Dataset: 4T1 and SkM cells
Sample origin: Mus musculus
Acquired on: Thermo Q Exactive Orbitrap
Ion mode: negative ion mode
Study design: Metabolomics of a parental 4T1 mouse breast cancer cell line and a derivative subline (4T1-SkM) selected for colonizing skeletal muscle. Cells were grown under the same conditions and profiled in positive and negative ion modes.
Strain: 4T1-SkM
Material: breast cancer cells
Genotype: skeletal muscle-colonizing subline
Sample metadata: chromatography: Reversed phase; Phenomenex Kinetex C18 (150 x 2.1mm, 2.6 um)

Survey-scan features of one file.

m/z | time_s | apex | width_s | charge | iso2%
177.095 | 107 | 2.1e4 | 3 | - | -
185.081 | 107 | 2.0e4 | 8 | - | -
344.979 | 107 | 2.0e4 | 2 | - | -
199.170 | 107 | 2.0e4 | 20 | - | -
311.080 | 107 | 1.8e4 | 2 | - | -
135.894 | 107 | 1.5e4 | 2 | - | -
200.137 | 107 | 1.1e4 | 2 | - | -
139.075 | 107 | 1.0e4 | 5 | - | -
111.007 | 107 | 8.9e3 | 27 | - | -
219.175 | 107 | 7.8e3 | 7 | - | -
138.019 | 107 | 7.5e3 | 10 | - | -
125.898 | 107 | 3.6e4 | 3 | - | -
155.143 | 107 | 2.7e4 | 3 | - | -
91.938 | 107 | 1.0e4 | 8 | - | -
141.055 | 107 | 9.1e3 | 29 | - | -
261.153 | 108 | 2.3e4 | 4 | - | -
379.019 | 108 | 2.1e4 | 4 | - | -
209.118 | 108 | 1.7e4 | 3 | - | -
101.932 | 108 | 1.7e4 | 4 | - | -
128.070 | 108 | 1.5e4 | 54 | - | -
99.007 | 108 | 1.3e4 | 39 | - | -
423.027 | 108 | 1.3e4 | 4 | - | -
124.039 | 108 | 1.2e4 | 3 | - | -
268.072 | 108 | 1.1e4 | 3 | - | -
113.059 | 108 | 8.8e3 | 17 | - | -
167.070 | 108 | 8.8e3 | 11 | - | -
88.011 | 108 | 8.6e3 | 7 | - | -
150.055 | 108 | 7.8e3 | 2 | - | -
120.037 | 108 | 6.9e3 | 4 | - | -
339.090 | 108 | 9.2e4 | 1 | - | -
114.933 | 108 | 8.5e4 | 17 | - | -
377.076 | 108 | 8.0e4 | 3 | 1 | -
353.031 | 108 | 7.0e4 | 2 | - | -
365.122 | 108 | 6.3e4 | 2 | - | -
394.975 | 108 | 5.7e4 | 1 | - | -
411.127 | 108 | 5.0e4 | 2 | - | -
128.958 | 108 | 4.9e4 | 8 | - | -
76.968 | 108 | 4.1e4 | 3 | - | -
329.109 | 108 | 4.0e4 | 5 | - | -
148.905 | 108 | 3.9e4 | 3 | - | -
355.028 | 108 | 3.6e4 | 2 | - | -
215.009 | 108 | 3.5e4 | 4 | - | -
397.059 | 108 | 3.2e4 | 1 | - | -
380.051 | 108 | 3.0e4 | 1 | - | -
400.057 | 108 | 3.0e4 | 2 | - | -
378.022 | 108 | 2.8e4 | 3 | - | -
503.108 | 108 | 2.6e4 | 4 | - | -
521.118 | 108 | 2.4e4 | 3 | - | -
99.044 | 108 | 2.4e4 | 8 | - | -
321.081 | 108 | 2.3e4 | 2 | - | -
89.940 | 108 | 2.0e4 | 9 | - | -
136.039 | 108 | 1.8e4 | 7 | - | -
279.126 | 108 | 1.7e4 | 3 | - | -
337.055 | 108 | 1.5e4 | 4 | - | -
181.086 | 108 | 1.5e4 | 7 | - | -
349.106 | 108 | 1.4e4 | 2 | - | -
133.991 | 108 | 1.3e4 | 3 | - | -
132.867 | 108 | 1.3e4 | 10 | - | -
125.060 | 108 | 1.1e4 | 7 | - | -
301.103 | 108 | 7.9e4 | 5 | - | -
125.899 | 108 | 6.6e4 | 5 | - | -
288.084 | 108 | 6.1e4 | 4 | 1 | -
149.023 | 108 | 4.7e4 | 1 | - | -
73.028 | 108 | 4.2e4 | 8 | - | -
367.031 | 108 | 4.1e4 | 4 | - | -
82.953 | 108 | 4.0e4 | 6 | - | -
303.182 | 108 | 3.4e4 | 1 | - | -
545.205 | 108 | 3.4e4 | 2 | - | -
222.066 | 108 | 3.3e4 | 4 | - | -
373.150 | 108 | 2.9e4 | 3 | - | -
281.088 | 108 | 2.8e4 | 5 | - | -
194.988 | 108 | 2.8e4 | 6 | - | -
127.896 | 108 | 2.7e4 | 4 | - | -
155.082 | 108 | 2.7e4 | 4 | - | -
142.050 | 108 | 2.6e4 | 6 | - | -
184.915 | 108 | 2.6e4 | 9 | - | -
223.064 | 108 | 2.5e4 | 5 | - | -
71.012 | 108 | 2.4e4 | 9 | - | -
327.164 | 108 | 2.1e4 | 3 | - | -
255.160 | 108 | 2.1e4 | 4 | - | -
378.286 | 108 | 1.9e4 | 7 | - | -
162.055 | 108 | 1.6e4 | 5 | - | -
213.186 | 108 | 1.4e4 | 9 | - | -
155.873 | 108 | 1.3e4 | 6 | - | -
142.019 | 108 | 1.0e4 | 12 | - | -
135.970 | 109 | 4.5e4 | 15 | - | -
143.070 | 109 | 6.1e4 | 49 | - | -
180.972 | 109 | 3.3e4 | 8 | - | -
211.134 | 109 | 2.7e4 | 3 | - | -
367.086 | 109 | 2.3e4 | 5 | - | -
169.159 | 109 | 2.3e4 | 3 | - | -
263.132 | 109 | 1.6e4 | 3 | - | -
289.077 | 109 | 1.6e4 | 4 | - | -
207.051 | 109 | 1.2e4 | 4 | - | -
375.052 | 109 | 8.8e3 | 2 | - | -
304.070 | 109 | 8.6e3 | 2 | - | -
276.054 | 110 | 6.2e4 | 5 | - | -
307.065 | 110 | 6.2e4 | 5 | - | -
353.070 | 110 | 4.2e4 | 6 | - | -
102.955 | 110 | 4.1e4 | 13 | - | -
